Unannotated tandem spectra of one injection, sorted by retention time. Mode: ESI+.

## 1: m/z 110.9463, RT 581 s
-----
62.9288 [999]
64.9269 [450]
77.0383 [162]
67.0536 [89]
90.9755 [81]
91.0531 [78]
67.9340 [73]
65.0372 [53]
79.0535 [51]
-----

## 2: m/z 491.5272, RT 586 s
-----
62.9284 [999]
64.9264 [437]
77.0382 [153]
79.0532 [109]
67.0540 [105]
90.9761 [101]
72.9377 [83]
89.0593 [81]
190.9112 [67]
91.0534 [59]
73.0273 [51]
-----

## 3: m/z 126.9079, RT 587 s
-----
62.9225 [999]
64.9208 [404]
77.0306 [220]
79.0468 [105]
90.9667 [102]
91.0453 [93]
65.0315 [67]
81.0611 [65]
80.0411 [57]
72.9291 [53]
-----

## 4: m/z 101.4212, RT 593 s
-----
62.9285 [999]
64.9269 [391]
77.0385 [188]
91.0538 [157]
90.9758 [98]
67.0539 [88]
79.0539 [86]
72.9365 [78]
84.9583 [66]
80.9480 [55]
87.0427 [53]
65.0378 [53]
-----

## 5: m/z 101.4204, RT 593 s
-----
62.9286 [999]
64.9267 [377]
77.0379 [182]
91.0536 [124]
67.0535 [112]
90.9762 [107]
89.0597 [85]
79.0539 [75]
65.0381 [59]
72.9369 [58]
67.9337 [54]
81.0696 [50]
-----

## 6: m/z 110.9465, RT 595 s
-----
62.9284 [999]
64.9268 [425]
77.0386 [195]
65.0376 [100]
91.0528 [88]
90.9760 [68]
79.0535 [66]
67.0538 [64]
72.9364 [60]
67.9349 [54]
107.0469 [49]
84.9591 [47]
-----

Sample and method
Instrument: 6540 Q-TOF LC/MS
Preparation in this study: Purified toxin standards analysed by reverse-phase LC-MS/MS on an Agilent 6540 Q-TOF.
Material: azaspiracid AZA-7
Run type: standard
Title: MetaboLights MTBLS599 - GNPS Marine toxins spectral database for dereplication purpose
Tags: GNPS Metabolomics MetaboLights
Repository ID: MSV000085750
